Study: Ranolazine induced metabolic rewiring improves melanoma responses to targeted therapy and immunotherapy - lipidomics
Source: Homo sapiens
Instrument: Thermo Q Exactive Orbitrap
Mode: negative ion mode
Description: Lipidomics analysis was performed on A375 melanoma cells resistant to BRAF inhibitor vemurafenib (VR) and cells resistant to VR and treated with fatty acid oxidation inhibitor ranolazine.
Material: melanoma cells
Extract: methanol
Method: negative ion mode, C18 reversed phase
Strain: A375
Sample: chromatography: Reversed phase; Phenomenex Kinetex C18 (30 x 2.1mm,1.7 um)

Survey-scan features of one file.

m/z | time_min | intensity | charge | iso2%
271.1555 | 1.45 | 1.0e4 | - | -
359.2444 | 1.45 | 9.9e3 | - | -
267.1603 | 1.45 | 8.5e3 | - | -
166.0502 | 1.45 | 8.5e3 | - | -
413.2549 | 1.45 | 7.8e3 | - | -
212.1370 | 1.45 | 7.4e3 | - | -
462.9641 | 1.46 | 9.0e3 | - | -
533.2970 | 1.46 | 8.1e3 | - | -
461.2761 | 1.46 | 6.6e3 | - | -
455.2652 | 1.46 | 5.7e3 | - | -
418.9739 | 1.47 | 2.0e4 | - | -
417.1921 | 1.47 | 8.3e3 | - | -
315.2180 | 1.47 | 9.7e3 | - | -
136.0393 | 1.47 | 7.9e3 | - | -
270.1647 | 1.47 | 5.5e3 | - | -
251.1291 | 1.48 | 8.7e3 | - | -
309.1713 | 1.48 | 7.4e3 | - | -
399.2754 | 1.48 | 7.2e3 | - | -
297.1711 | 1.48 | 6.9e3 | - | -
524.6579 | 1.49 | 5.1e4 | 2 | -
182.9207 | 1.49 | 1.0e4 | - | -
325.2024 | 1.49 | 9.6e3 | - | -
449.2397 | 1.49 | 8.3e3 | - | -
487.6501 | 1.49 | 5.5e4 | 2 | -
371.2443 | 1.49 | 1.6e4 | - | -
203.0293 | 1.49 | 7.9e3 | - | -
261.1347 | 1.49 | 6.9e3 | - | -
216.9985 | 1.50 | 1.1e4 | - | -
251.1655 | 1.50 | 7.8e3 | - | -
475.2913 | 1.50 | 7.1e3 | - | -
281.1760 | 1.51 | 7.7e3 | - | -
198.8640 | 1.51 | 7.4e3 | - | -
433.2082 | 1.51 | 9.7e3 | - | -
167.1434 | 1.51 | 7.1e3 | - | -
405.2133 | 1.51 | 7.1e3 | - | -
788.5459 | 1.52 | 1.9e4 | - | -
144.1101 | 1.52 | 1.1e4 | - | -
478.2531 | 1.52 | 1.1e4 | - | -
457.2448 | 1.52 | 9.4e3 | - | -
299.1140 | 1.52 | 7.9e3 | - | -
361.2238 | 1.52 | 6.7e3 | - | -
127.0001 | 1.52 | 6.6e3 | - | -
265.1812 | 1.52 | 6.3e3 | - | -
241.1809 | 1.53 | 1.2e5 | - | -
287.2231 | 1.53 | 1.9e4 | - | -
375.1664 | 1.53 | 9.7e3 | - | -
501.2710 | 1.53 | 7.9e3 | - | -
369.1921 | 1.53 | 7.7e3 | - | -
167.1069 | 1.53 | 7.5e3 | - | -
515.2863 | 1.53 | 7.5e3 | - | -
314.2424 | 1.53 | 5.7e3 | - | -
191.9833 | 1.54 | 1.1e4 | - | -
187.0093 | 1.54 | 9.9e3 | - | -
180.0660 | 1.54 | 7.3e3 | - | -
489.2709 | 1.54 | 1.2e4 | - | -
517.2658 | 1.54 | 8.6e3 | - | -
203.0923 | 1.54 | 8.2e3 | - | -
521.1824 | 1.55 | 1.4e4 | - | -
195.0659 | 1.55 | 6.5e3 | - | -
339.1200 | 1.55 | 1.9e4 | - | -
517.3021 | 1.55 | 8.7e3 | - | -
459.2242 | 1.55 | 8.2e3 | - | -
355.2129 | 1.55 | 7.9e3 | - | -
210.8483 | 1.55 | 6.6e3 | - | -
351.1202 | 1.56 | 1.5e4 | - | -
251.0598 | 1.56 | 1.4e4 | - | -
477.2705 | 1.56 | 9.5e3 | - | -
500.6581 | 1.57 | 7.3e4 | 2 | -
221.0817 | 1.57 | 8.8e3 | - | -
297.2802 | 1.57 | 8.0e3 | - | -
166.0502 | 1.57 | 7.3e3 | - | -
283.1666 | 1.57 | 1.1e4 | - | -
248.9734 | 1.57 | 8.2e3 | - | -
226.1447 | 1.57 | 7.6e3 | - | -
232.0615 | 1.57 | 7.5e3 | - | -
435.2241 | 1.57 | 6.9e3 | - | -
395.2440 | 1.58 | 1.1e4 | - | -
242.1841 | 1.59 | 2.0e4 | - | -
281.1399 | 1.59 | 1.2e4 | - | -
216.9985 | 1.59 | 1.0e4 | - | -
397.2234 | 1.59 | 7.1e3 | - | -
165.0185 | 1.59 | 6.4e3 | - | -
365.2188 | 1.59 | 5.8e3 | - | -
161.9127 | 1.60 | 4.6e4 | - | -
537.6658 | 1.60 | 2.8e4 | 2 | -
506.9899 | 1.60 | 1.8e4 | - | -
534.9849 | 1.60 | 1.3e4 | - | -
442.9941 | 1.60 | 1.2e4 | - | -
789.5485 | 1.60 | 9.0e3 | - | -
515.2867 | 1.60 | 8.9e3 | - | -
431.1926 | 1.60 | 8.3e3 | - | -
405.2134 | 1.60 | 7.8e3 | - | -
311.1505 | 1.60 | 7.7e3 | - | -
299.0446 | 1.60 | 7.6e3 | - | -
240.0593 | 1.60 | 7.2e3 | - | -
525.2502 | 1.61 | 5.3e4 | 1 | -
392.9772 | 1.61 | 1.4e4 | - | -
401.2548 | 1.61 | 8.7e3 | - | -
357.2651 | 1.61 | 7.1e3 | - | -
150.8886 | 1.61 | 7.0e3 | - | -
401.3024 | 1.61 | 6.0e4 | 1 | -
255.2469 | 1.61 | 1.3e4 | - | -
501.3075 | 1.61 | 9.7e3 | - | -
209.1544 | 1.61 | 9.3e3 | - | -
443.2291 | 1.61 | 8.7e3 | - | -
345.1923 | 1.61 | 8.6e3 | - | -
221.1545 | 1.61 | 7.5e3 | - | -
503.2501 | 1.61 | 6.6e3 | - | -
1052.3385 | 1.62 | 1.5e4 | - | -
339.1815 | 1.62 | 6.7e3 | - | -
130.0862 | 1.63 | 8.8e3 | - | -
401.1821 | 1.63 | 8.8e3 | - | -
426.0227 | 1.63 | 8.3e3 | - | -
255.2220 | 1.64 | 1.7e4 | - | -
292.0255 | 1.64 | 9.4e3 | - | -
253.1082 | 1.64 | 8.8e3 | - | -
383.2442 | 1.64 | 8.7e3 | - | -
317.1245 | 1.64 | 8.4e3 | - | -
286.2109 | 1.64 | 7.5e3 | - | -
383.2807 | 1.64 | 7.2e3 | - | -
457.2812 | 1.64 | 1.0e4 | - | -
389.2186 | 1.64 | 8.8e3 | - | -
503.2864 | 1.64 | 7.9e3 | - | -
127.0001 | 1.64 | 7.7e3 | - | -
270.1646 | 1.64 | 5.8e3 | - | -
513.6657 | 1.65 | 6.6e4 | 2 | -
404.1508 | 1.65 | 2.6e4 | - | -
307.0779 | 1.65 | 1.3e4 | - | -
244.8973 | 1.65 | 1.1e4 | - | -
397.2598 | 1.65 | 8.2e3 | - | -
228.1604 | 1.65 | 7.9e3 | - | -
521.1821 | 1.66 | 4.1e4 | 1 | -
289.0872 | 1.66 | 1.3e4 | - | -
232.0615 | 1.66 | 1.0e4 | - | -
222.9519 | 1.66 | 1.0e4 | - | -
297.1710 | 1.66 | 9.3e3 | - | -
203.0923 | 1.66 | 8.9e3 | - | -
147.0190 | 1.66 | 7.8e3 | - | -
141.0545 | 1.67 | 1.3e4 | - | -
160.9345 | 1.68 | 1.8e4 | - | -
606.0016 | 1.68 | 1.2e5 | 1 | 40
538.6734 | 1.68 | 8.4e4 | 2 | -
131.0702 | 1.68 | 3.0e4 | - | -
390.2948 | 1.68 | 1.8e4 | - | -
719.3450 | 1.68 | 1.5e4 | - | -
283.1666 | 1.68 | 1.1e4 | - | -
555.0551 | 1.68 | 1.1e4 | - | -
501.3068 | 1.68 | 1.1e4 | - | -
269.1510 | 1.68 | 8.9e3 | - | -
492.0577 | 1.69 | 9.5e4 | 1 | -
573.0431 | 1.69 | 6.4e4 | 1 | 39
194.0817 | 1.69 | 5.7e4 | - | -
381.0464 | 1.69 | 5.1e4 | - | -
587.9908 | 1.69 | 5.0e4 | 1 | 50
646.0543 | 1.69 | 4.5e4 | 1 | -
570.0691 | 1.69 | 2.8e4 | - | -
572.0977 | 1.69 | 2.6e4 | - | -
507.6659 | 1.69 | 2.3e4 | - | -
383.0451 | 1.69 | 2.1e4 | - | -
413.2185 | 1.69 | 1.3e4 | - | -
303.1817 | 1.69 | 1.0e4 | - | -
259.0825 | 1.69 | 1.0e4 | - | -
228.9790 | 1.70 | 3.6e4 | - | -
510.0473 | 1.70 | 3.3e4 | - | -
623.9675 | 1.70 | 3.0e4 | - | -
329.2337 | 1.70 | 2.3e4 | - | -
343.1765 | 1.70 | 1.6e4 | - | -
343.2491 | 1.70 | 1.6e4 | - | -
389.2550 | 1.70 | 1.4e4 | - | -
419.2289 | 1.70 | 1.2e4 | - | -
399.3118 | 1.70 | 1.2e4 | - | -
350.1258 | 1.70 | 1.2e4 | - | -
159.9383 | 1.70 | 1.0e4 | - | -
313.2025 | 1.70 | 1.0e4 | - | -
593.1228 | 1.70 | 9.7e3 | - | -
189.0300 | 1.70 | 8.9e3 | - | -
471.2968 | 1.70 | 8.4e3 | - | -
243.1965 | 1.71 | 2.9e4 | - | -
625.9644 | 1.71 | 1.8e4 | - | -
309.2074 | 1.71 | 1.7e4 | - | -
277.1846 | 1.71 | 1.7e4 | - | -
309.1537 | 1.71 | 8.9e3 | - | -
255.2191 | 1.73 | 1.8e4 | - | -
307.0780 | 1.73 | 9.4e3 | - | -
216.9984 | 1.73 | 1.2e4 | - | -
130.0861 | 1.73 | 7.7e3 | - | -
141.0545 | 1.74 | 1.5e4 | - | -
166.0501 | 1.74 | 9.1e3 | - | -
222.9519 | 1.75 | 9.8e3 | - | -
169.0498 | 1.75 | 9.7e3 | - | -
209.1543 | 1.75 | 9.5e3 | - | -
501.6657 | 1.75 | 9.9e4 | 2 | -
256.2000 | 1.76 | 3.2e4 | - | -
149.0810 | 1.76 | 2.9e4 | - | -
642.3289 | 1.76 | 2.0e4 | 1 | -
367.0456 | 1.76 | 1.7e4 | - | -
297.2073 | 1.76 | 1.4e4 | - | -
429.2496 | 1.76 | 1.0e4 | - | -
197.0926 | 1.76 | 9.4e3 | - | -
127.0864 | 1.76 | 8.3e3 | - | -
425.2912 | 1.77 | 1.1e4 | - | -
144.1100 | 1.77 | 1.1e4 | - | -
348.2758 | 1.77 | 1.1e4 | - | -
307.1922 | 1.77 | 9.7e3 | - | -
403.2341 | 1.77 | 7.9e3 | - | -
315.2542 | 1.77 | 5.9e4 | 1 | -
572.0982 | 1.77 | 9.8e3 | - | -
275.0177 | 1.77 | 8.7e3 | - | -
212.1289 | 1.77 | 8.6e3 | - | -
502.0814 | 1.78 | 6.5e4 | 1 | 33
405.2861 | 1.78 | 4.5e4 | 1 | -
138.0186 | 1.78 | 1.9e4 | - | -
200.1368 | 1.78 | 1.2e4 | - | -
193.0865 | 1.78 | 1.1e4 | - | -
182.9206 | 1.78 | 1.1e4 | - | -
312.2266 | 1.78 | 1.1e4 | - | -
188.1286 | 1.78 | 9.9e3 | - | -
519.2812 | 1.78 | 9.2e3 | - | -
231.1237 | 1.79 | 1.1e4 | - | -
164.0708 | 1.79 | 9.7e3 | - | -
383.2441 | 1.79 | 8.6e3 | - | -
418.3259 | 1.79 | 1.8e4 | - | -
255.2467 | 1.79 | 1.3e4 | - | -
373.2234 | 1.79 | 1.1e4 | - | -
345.1923 | 1.79 | 9.3e3 | - | -
539.6811 | 1.80 | 4.6e4 | 2 | -
279.1639 | 1.80 | 4.0e4 | - | -
342.2286 | 1.80 | 9.8e3 | - | -
283.1665 | 1.80 | 9.1e3 | - | -
151.0867 | 1.80 | 8.9e3 | - | -
228.1684 | 1.80 | 8.5e3 | - | -
196.8943 | 1.80 | 8.3e3 | - | -
355.2493 | 1.81 | 2.4e4 | - | -
381.2050 | 1.81 | 1.4e4 | - | -
164.0821 | 1.81 | 1.1e4 | - | -
248.9733 | 1.81 | 1.1e4 | - | -
267.1968 | 1.82 | 1.6e5 | - | -
313.0788 | 1.82 | 7.8e4 | 1 | 16
297.0473 | 1.82 | 5.1e4 | - | -
412.3183 | 1.82 | 2.5e4 | - | -
441.3223 | 1.82 | 1.3e4 | - | -
299.0444 | 1.82 | 1.2e4 | - | -
457.2448 | 1.82 | 1.2e4 | - | -
391.1979 | 1.82 | 1.1e4 | - | -
433.2445 | 1.82 | 9.9e3 | - | -
367.2128 | 1.82 | 9.8e3 | - | -
163.0755 | 1.82 | 8.8e3 | - | -
421.2815 | 1.82 | 1.0e4 | - | -
179.8595 | 1.82 | 9.3e3 | - | -
323.1689 | 1.83 | 1.5e4 | - | -
141.0544 | 1.83 | 1.4e4 | - | -
487.2553 | 1.83 | 1.2e4 | - | -
366.1660 | 1.83 | 8.5e3 | - | -
393.1719 | 1.83 | 1.7e4 | - | -
459.2241 | 1.83 | 1.2e4 | - | -
489.2707 | 1.83 | 1.2e4 | - | -
515.2864 | 1.83 | 1.0e4 | - | -
162.0593 | 1.83 | 9.3e3 | - | -
127.0752 | 1.83 | 8.6e3 | - | -
619.2894 | 1.84 | 1.6e5 | 1 | -
268.2001 | 1.84 | 2.9e4 | - | -
396.1463 | 1.84 | 2.3e4 | - | -
595.2902 | 1.84 | 1.8e4 | - | -
508.6731 | 1.84 | 1.1e4 | - | -
203.0921 | 1.84 | 9.1e3 | - | -
417.2496 | 1.84 | 8.6e3 | - | -
397.2267 | 1.85 | 1.2e5 | 1 | -
255.2467 | 1.85 | 1.5e4 | - | -
182.0816 | 1.85 | 1.1e4 | - | -
219.1599 | 1.85 | 9.8e3 | - | -
221.0817 | 1.85 | 8.9e3 | - | -
233.1545 | 1.85 | 9.9e4 | 1 | -
141.0545 | 1.85 | 1.6e4 | - | -
425.2913 | 1.85 | 1.3e4 | - | -
175.0968 | 1.85 | 9.3e3 | - | -
316.2578 | 1.85 | 8.9e3 | - | -
183.1132 | 1.85 | 8.3e3 | - | -
191.1283 | 1.86 | 7.9e4 | 1 | -
441.2529 | 1.86 | 6.8e4 | 1 | -
485.2788 | 1.86 | 5.1e4 | 1 | -
346.2600 | 1.86 | 2.5e4 | - | -
529.3045 | 1.86 | 2.3e4 | - | -
291.2004 | 1.86 | 1.5e4 | - | -
429.2496 | 1.86 | 1.2e4 | - | -
253.1082 | 1.86 | 1.2e4 | - | -
293.2125 | 1.87 | 2.5e4 | - | -
343.2280 | 1.87 | 2.3e4 | - | -
175.1332 | 1.87 | 1.5e4 | - | -
427.2702 | 1.87 | 9.0e3 | - | -
133.0495 | 1.87 | 8.5e3 | - | -
207.1234 | 1.88 | 1.8e4 | - | -
189.1126 | 1.88 | 1.1e4 | - | -
142.0499 | 1.88 | 7.9e3 | - | -
271.2189 | 1.88 | 2.5e4 | - | -
573.3303 | 1.88 | 1.9e4 | - | -
247.1704 | 1.88 | 1.6e4 | - | -
325.1659 | 1.88 | 1.0e4 | - | -
267.1601 | 1.88 | 8.6e3 | - | -
186.1573 | 1.89 | 3.3e4 | - | -
374.1400 | 1.89 | 1.7e4 | - | -
255.2449 | 1.89 | 1.5e4 | - | -
519.2970 | 1.89 | 1.3e4 | - | -
222.9518 | 1.89 | 1.3e4 | - | -
389.2548 | 1.89 | 1.1e4 | - | -
471.2964 | 1.89 | 8.8e3 | - | -
285.2437 | 1.90 | 4.5e4 | - | -
555.2729 | 1.90 | 4.3e4 | 1 | -
269.2004 | 1.90 | 1.1e4 | - | -
286.2108 | 1.90 | 1.1e4 | - | -
367.2490 | 1.90 | 8.2e3 | - | -
323.1900 | 1.90 | 2.3e4 | - | -
427.2338 | 1.90 | 9.5e3 | - | -
493.2649 | 1.90 | 9.3e3 | - | -
314.1686 | 1.90 | 9.0e3 | - | -
429.3338 | 1.91 | 4.2e4 | - | -
445.2963 | 1.91 | 1.2e4 | - | -
148.0757 | 1.91 | 8.8e3 | - | -
491.2863 | 1.91 | 8.1e3 | - | -
319.2281 | 1.92 | 4.2e4 | 1 | -
701.3336 | 1.92 | 1.9e4 | - | -
434.2366 | 1.92 | 1.5e4 | - | -
337.1851 | 1.92 | 1.5e4 | - | -
421.2267 | 1.92 | 1.3e4 | - | -
483.3693 | 1.92 | 1.1e4 | - | -
413.2546 | 1.92 | 8.2e3 | - | -
451.1513 | 1.92 | 3.1e4 | - | -
413.2913 | 1.92 | 2.1e4 | - | -
386.2374 | 1.92 | 1.3e4 | - | -
443.2651 | 1.92 | 1.0e4 | - | -
196.8943 | 1.92 | 8.3e3 | - | -
281.2125 | 1.93 | 4.1e4 | - | -
351.2158 | 1.93 | 2.1e4 | - | -
410.2373 | 1.93 | 1.4e4 | - | -
461.2758 | 1.93 | 1.0e4 | - | -
501.3072 | 1.93 | 9.0e3 | - | -
409.2962 | 1.93 | 8.7e3 | - | -
251.2017 | 1.94 | 1.3e4 | - | -
383.2440 | 1.94 | 1.1e4 | - | -
430.3372 | 1.94 | 1.1e4 | - | -
413.1819 | 1.94 | 8.5e3 | - | -
367.2155 | 1.94 | 2.1e4 | - | -
526.3154 | 1.95 | 2.8e4 | 1 | -
498.2630 | 1.95 | 1.8e4 | - | -
337.2381 | 1.95 | 1.3e4 | - | -
393.1718 | 1.95 | 1.1e4 | - | -
176.8582 | 1.95 | 1.1e4 | - | -
239.0673 | 1.95 | 9.4e3 | - | -
503.2501 | 1.95 | 8.9e3 | - | -
499.3278 | 1.95 | 8.1e3 | - | -
515.6809 | 1.96 | 3.7e4 | 2 | -
410.1620 | 1.96 | 2.9e4 | 1 | -
427.3431 | 1.96 | 2.1e4 | - | -
223.1701 | 1.96 | 1.5e4 | - | -
411.2409 | 1.96 | 1.5e4 | - | -
147.7882 | 1.96 | 1.4e4 | - | -
357.2649 | 1.96 | 1.3e4 | - | -
183.0113 | 1.96 | 1.0e4 | - | -
209.1543 | 1.96 | 9.7e3 | - | -
517.2653 | 1.96 | 8.4e3 | - | -
407.1875 | 1.97 | 2.2e4 | - | -
593.1227 | 1.97 | 1.0e4 | - | -
403.2340 | 1.97 | 9.4e3 | - | -
455.3379 | 1.97 | 7.9e3 | - | -
191.1283 | 1.98 | 1.3e5 | - | -
611.0373 | 1.98 | 3.2e4 | - | -
331.2129 | 1.98 | 1.5e4 | - | -
455.2664 | 1.98 | 1.2e4 | - | -
181.0975 | 1.98 | 1.1e4 | - | -
275.1139 | 1.98 | 1.1e4 | - | -
168.0658 | 1.98 | 1.1e4 | - | -
441.2857 | 1.98 | 9.8e3 | - | -
373.1504 | 1.98 | 8.6e3 | - | -
345.2437 | 1.98 | 4.0e4 | - | -
496.2683 | 1.98 | 2.3e4 | - | -
499.2927 | 1.98 | 1.4e4 | - | -
439.3066 | 1.98 | 1.2e4 | - | -
328.2577 | 1.98 | 1.2e4 | - | -
369.1922 | 1.98 | 1.1e4 | - | -
381.1133 | 1.98 | 1.1e4 | - | -
182.8559 | 1.98 | 8.0e3 | - | -
403.2704 | 1.99 | 5.9e4 | - | -
522.2840 | 1.99 | 5.5e4 | - | -
571.2903 | 1.99 | 3.0e4 | - | -
339.2542 | 1.99 | 1.9e4 | - | -
483.2739 | 1.99 | 1.9e4 | - | -
761.3912 | 1.99 | 1.2e4 | - | -
425.2912 | 1.99 | 1.0e4 | - | -
339.1816 | 1.99 | 9.3e3 | - | -
567.2982 | 2.00 | 1.7e4 | - | -
255.2467 | 2.00 | 1.6e4 | - | -
401.2546 | 2.00 | 1.4e4 | - | -
411.3481 | 2.00 | 1.2e4 | - | -
501.2707 | 2.00 | 1.2e4 | - | -
281.1747 | 2.00 | 1.2e4 | - | -
355.2130 | 2.00 | 1.1e4 | - | -
493.2654 | 2.00 | 9.7e3 | - | -
201.8585 | 2.01 | 1.8e4 | - | -
475.3430 | 2.01 | 1.6e4 | - | -
441.3590 | 2.01 | 1.5e4 | - | -
148.0758 | 2.01 | 1.0e4 | - | -
